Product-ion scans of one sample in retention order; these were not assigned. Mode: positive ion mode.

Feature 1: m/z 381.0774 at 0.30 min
88.9866   33; 129.1039   34; 158.0428   34; 201.0137   52; 203.0064   36; 203.0780   37; 205.0495   34; 339.0102   34; 362.9678   34; 381.0786   999

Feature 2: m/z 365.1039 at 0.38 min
97.0291   80; 150.0850   84; 185.0421   137; 188.9286   94; 198.9881   107; 201.0442   87; 203.0512   110; 300.0183   114; 318.0368   94; 365.1086   999

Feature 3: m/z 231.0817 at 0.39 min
88.0363   175; 163.9824   120; 164.0189   138; 170.1201   184; 185.9838   110; 191.0064   147; 207.9991   161; 209.0100   198; 213.0548   110; 231.0819   999

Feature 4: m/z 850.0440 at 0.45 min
243.9410   90; 280.7657   122; 383.1390   87; 434.9454   87; 454.9814   93; 563.9877   148; 676.4689   97; 807.9910   999; 810.0151   103; 850.0400   287

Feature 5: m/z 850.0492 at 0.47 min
319.9235   115; 362.9564   72; 485.7950   75; 544.9193   134; 563.9709   86; 564.9472   83; 650.6432   78; 655.9564   75; 807.9976   999; 809.0017   129

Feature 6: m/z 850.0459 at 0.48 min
175.9884   107; 236.9580   162; 319.9174   100; 465.9117   107; 635.9608   100; 676.0194   90; 744.6428   90; 807.9985   999; 809.0084   110; 850.0502   165

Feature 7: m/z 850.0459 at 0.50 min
275.1210   114; 352.8333   81; 360.9401   96; 434.1153   99; 452.9473   90; 583.9642   87; 650.9822   114; 694.9061   93; 807.9983   999; 850.0466   108

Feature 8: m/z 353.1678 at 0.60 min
133.0462   145; 147.0705   170; 148.0707   120; 160.0729   999; 180.9786   105; 191.1183   135; 239.0389   120; 310.1323   285; 322.1263   190; 324.1236   105

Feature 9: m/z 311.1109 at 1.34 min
83.0493   999; 91.0530   927; 118.0441   180; 145.0646   149; 177.0612   261; 177.0895   130; 203.0791   144; 221.0774   126; 282.0880   153; 311.1144   369

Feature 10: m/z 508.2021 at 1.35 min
145.0614   115; 147.0405   199; 154.0512   154; 203.0709   136; 221.0770   129; 251.0958   126; 311.1102   999; 312.1117   182; 329.1192   245; 470.1382   122

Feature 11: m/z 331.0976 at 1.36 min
83.0483   87; 91.0538   223; 105.0325   999; 123.0403   160; 149.0593   199; 177.0489   99; 297.0583   316; 298.0679   101; 311.1151   115; 331.0954   675

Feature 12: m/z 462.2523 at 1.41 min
89.0590   49; 133.0835   129; 235.1251   25; 265.1479   27; 279.0922   25; 283.1731   999; 284.1778   73; 285.1802   35; 305.1546   56; 462.2502   241

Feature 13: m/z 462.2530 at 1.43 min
89.0593   115; 109.0250   43; 133.0855   104; 177.0542   47; 177.1126   45; 265.1049   42; 283.1729   999; 285.1783   56; 353.0565   59; 462.2553   104

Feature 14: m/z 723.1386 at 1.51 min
145.0301   86; 177.0550   516; 178.0553   123; 179.0573   81; 199.0329   128; 233.0259   213; 337.0565   193; 408.0607   66; 409.0710   999; 410.0750   231

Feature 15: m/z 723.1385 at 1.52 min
145.0237   114; 177.0516   331; 182.0672   91; 199.0363   190; 233.0291   97; 269.0809   84; 409.0735   999; 410.0759   114; 420.6557   76; 427.2079   67

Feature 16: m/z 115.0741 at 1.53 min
90.9488   126; 97.0634   905; 115.0734   999

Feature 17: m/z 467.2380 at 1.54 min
83.0430   69; 145.0288   80; 160.0732   117; 178.0833   115; 204.9890   80; 233.0220   62; 287.0482   119; 406.1516   80; 465.2106   85; 467.2372   999

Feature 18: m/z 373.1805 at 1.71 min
105.0335   86; 141.0528   83; 153.1259   79; 174.9686   119; 177.0534   140; 242.1155   97; 288.0737   86; 357.0920   119; 371.1754   180; 373.1812   999

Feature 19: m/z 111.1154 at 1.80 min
87.9344   100; 88.9528   115; 99.0117   92; 111.1141   999

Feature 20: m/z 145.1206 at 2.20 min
83.9774   13; 85.0317   12; 109.1000   999; 110.1045   39; 127.0865   14; 127.1111   218; 145.1209   101

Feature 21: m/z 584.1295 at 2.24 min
313.0717   425; 314.0718   335; 369.0185   330; 405.0490   287; 417.0540   311; 433.1065   239; 437.0797   631; 455.0914   999; 489.0706   249; 518.1177   449

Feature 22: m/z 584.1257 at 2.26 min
95.0855   235; 343.0811   278; 395.0394   285; 399.0446   300; 455.1057   450; 509.0977   335; 541.2659   278; 565.1627   285; 581.1744   285; 584.1232   999

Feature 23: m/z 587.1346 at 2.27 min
173.8068   785; 231.0509   500; 256.0986   464; 379.9462   500; 387.0327   999; 417.2122   500; 433.1165   642; 565.1683   696; 584.1401   910; 584.6317   714

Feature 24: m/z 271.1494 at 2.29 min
103.0456   42; 135.0411   49; 154.9436   63; 237.0239   42; 243.0916   44; 247.0830   139; 248.0602   49; 252.0918   97; 263.1153   49; 271.1508   999

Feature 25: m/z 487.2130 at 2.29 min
147.1128   93; 161.0300   101; 176.1039   112; 189.1196   84; 219.1021   107; 241.1505   95; 309.1807   90; 485.1534   95; 485.2200   109; 487.2112   999

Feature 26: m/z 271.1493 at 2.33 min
84.9618   78; 162.0204   60; 168.0952   101; 181.0611   58; 247.0771   124; 261.0375   63; 271.1505   999

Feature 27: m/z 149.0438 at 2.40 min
149.0425   999; 149.4723   205

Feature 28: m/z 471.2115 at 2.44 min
105.0290   67; 127.0347   123; 160.0772   104; 161.0717   84; 174.9664   67; 207.1372   67; 350.0533   78; 426.1487   151; 450.0886   69; 471.2116   999

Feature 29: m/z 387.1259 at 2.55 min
85.0283   110; 125.0637   125; 146.0300   141; 207.0010   130; 223.0262   115; 259.1461   120; 273.1070   115; 285.0482   125; 321.0714   135; 387.1250   999

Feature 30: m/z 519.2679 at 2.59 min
107.0837   917; 159.1275   606; 160.0749   999; 178.9667   606; 192.1153   655; 207.0637   884; 343.0904   835; 359.1112   655; 477.0346   573; 517.2979   966

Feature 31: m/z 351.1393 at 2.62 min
126.9994   198; 145.0697   104; 151.0824   111; 236.1353   104; 243.0036   104; 244.9092   126; 247.1294   992; 248.1339   155; 265.1363   309; 351.1389   999

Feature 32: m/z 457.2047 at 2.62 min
149.0089   163; 209.0350   99; 253.0113   89; 294.0632   92; 299.1186   163; 341.1269   126; 403.1224   131; 404.1277   99; 413.1477   111; 457.2043   999

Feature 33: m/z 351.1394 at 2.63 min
126.9974   328; 210.9388   38; 239.0937   32; 243.0536   39; 247.1291   778; 248.1369   70; 261.0645   57; 265.1390   175; 271.0613   79; 351.1414   999

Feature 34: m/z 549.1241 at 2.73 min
144.0744   184; 301.0692   244; 313.0642   298; 326.0781   273; 327.0873   204; 328.0516   214; 343.0734   795; 344.0840   259; 526.5048   452; 549.1292   999

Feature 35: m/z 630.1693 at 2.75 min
85.0268   129; 153.0158   193; 177.0518   150; 303.0851   999; 304.0876   161; 377.0540   119; 449.1411   218; 465.1377   180; 476.1143   341; 630.1714   183

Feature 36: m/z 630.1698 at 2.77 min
85.0281   101; 153.0164   172; 177.0531   151; 303.0844   999; 304.0864   157; 377.0496   89; 449.1426   133; 465.1365   118; 476.1103   189; 630.1689   129

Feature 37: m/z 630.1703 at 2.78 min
129.0520   102; 147.0635   136; 153.0179   153; 177.0525   113; 303.0842   999; 304.0857   116; 331.1024   102; 449.1445   279; 465.1346   217; 476.1160   350

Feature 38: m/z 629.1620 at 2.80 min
177.0527   193; 286.0437   261; 301.0686   999; 302.0761   160; 303.0860   667; 304.0856   184; 375.0397   492; 393.0529   370; 465.1377   184; 609.1773   276

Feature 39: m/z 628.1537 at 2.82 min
153.0188   335; 196.0283   265; 301.0687   999; 302.0902   363; 303.0897   433; 331.1347   314; 345.0961   363; 375.0282   272; 475.0995   356; 609.1848   307

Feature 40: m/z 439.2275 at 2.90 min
121.0597   108; 133.0265   82; 140.0740   69; 209.0108   78; 226.0308   72; 289.0515   82; 351.1719   101; 371.1211   85; 391.0076   75; 439.2305   999

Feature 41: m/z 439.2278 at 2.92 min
99.0447   117; 128.0410   109; 183.0977   113; 257.0849   113; 261.2158   105; 262.1741   109; 294.9433   97; 346.0576   129; 347.0555   101; 439.2293   999

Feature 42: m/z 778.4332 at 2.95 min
130.0640   89; 334.1824   138; 337.2342   63; 351.2100   91; 520.2563   67; 662.3930   72; 697.3386   66; 733.4250   71; 750.4582   66; 778.4345   999

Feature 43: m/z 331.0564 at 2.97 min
149.0134   269; 165.0741   303; 175.0266   348; 201.0667   292; 205.0077   281; 268.0508   337; 281.0419   281; 310.1021   314; 317.0639   999; 329.1889   954

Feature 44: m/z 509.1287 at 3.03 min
191.0806   314; 223.1983   97; 279.0329   100; 307.1199   109; 389.1554   138; 433.1603   115; 451.1682   250; 463.2167   97; 494.1745   999; 495.1755   347

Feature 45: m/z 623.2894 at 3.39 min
107.0809   64; 171.1105   107; 172.1225   64; 207.1371   130; 261.1335   70; 281.1750   999; 282.1766   327; 299.1819   134; 327.2747   64; 531.4977   70

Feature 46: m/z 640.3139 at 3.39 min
207.1469   108; 219.1027   147; 248.0656   117; 281.1720   999; 299.1795   120; 316.0431   111; 331.0760   202; 332.0836   196; 443.2185   123; 483.2244   108

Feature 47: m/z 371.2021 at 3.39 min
88.9472   109; 173.0111   89; 189.0307   89; 207.0635   150; 211.1427   77; 216.1512   113; 223.1289   150; 317.1114   113; 325.1726   73; 371.2034   999

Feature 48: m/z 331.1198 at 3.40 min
149.0574   216; 156.0338   298; 187.0833   76; 197.0639   79; 221.0374   92; 228.0539   84; 248.8946   105; 299.1145   111; 300.1436   103; 331.1189   999

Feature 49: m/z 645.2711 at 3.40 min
161.0976   120; 338.1826   120; 385.2198   120; 387.0739   120; 483.2279   228; 484.2122   109; 505.8235   135; 519.1476   105; 562.9426   109; 645.2716   999

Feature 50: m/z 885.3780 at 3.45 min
137.0650   156; 146.0582   221; 153.0095   151; 157.0976   169; 217.1363   251; 220.0184   151; 261.1219   169; 295.1256   143; 300.1306   246; 885.3846   999

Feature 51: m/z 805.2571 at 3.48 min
149.0580   276; 153.0173   722; 195.0605   354; 327.0795   223; 452.1367   189; 497.1418   999; 498.1472   437; 521.1273   194; 657.1729   359; 803.2202   194

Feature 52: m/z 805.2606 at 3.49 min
149.0596   375; 153.0156   575; 153.0544   481; 177.0493   326; 195.0591   375; 196.0677   339; 495.1535   200; 496.1312   188; 497.1447   999; 498.1430   722

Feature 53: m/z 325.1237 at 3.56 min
192.1157   141; 233.1134   141; 262.1387   146; 263.0077   141; 269.1384   195; 292.1457   137; 300.1428   270; 302.1582   203; 306.1429   376; 325.1240   999

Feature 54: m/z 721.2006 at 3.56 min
147.0406   101; 175.0376   327; 195.1395   92; 207.0623   999; 208.0653   113; 218.0858   92; 311.2393   95; 413.1164   104; 414.1271   107; 575.1680   107

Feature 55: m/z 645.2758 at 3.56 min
137.1291   80; 147.1153   104; 176.0385   80; 193.0467   80; 281.1772   94; 299.9473   100; 411.9360   90; 483.2188   117; 505.0320   87; 645.2766   999

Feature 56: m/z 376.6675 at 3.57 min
107.0497   119; 138.0499   100; 197.0147   110; 250.1341   94; 255.0586   94; 321.1396   100; 340.6507   134; 346.6522   107; 354.6517   271; 376.6652   999

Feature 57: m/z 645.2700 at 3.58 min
103.0720   125; 241.0975   109; 303.1319   160; 305.1569   121; 377.2159   113; 387.1476   137; 401.9452   125; 470.0911   140; 602.3391   109; 645.2711   999

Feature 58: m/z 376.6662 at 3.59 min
93.0654   66; 107.0437   120; 261.0570   71; 323.1469   79; 332.6517   115; 340.6603   174; 354.6507   98; 355.1482   194; 355.6503   86; 376.6656   999

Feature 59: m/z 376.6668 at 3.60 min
212.0922   98; 230.9569   91; 243.0701   94; 244.0654   104; 273.1151   91; 305.1426   94; 315.0650   81; 346.1602   98; 358.1065   98; 376.6657   999

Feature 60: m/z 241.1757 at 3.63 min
169.1191   64; 175.9624   76; 177.0195   57; 195.1168   69; 204.9168   41; 212.1060   33; 223.1190   105; 241.1747   999

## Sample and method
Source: Citrus sinensis
Mass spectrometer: maXis 4G
Material: leaf
Extract: ethanol (100%)
Title: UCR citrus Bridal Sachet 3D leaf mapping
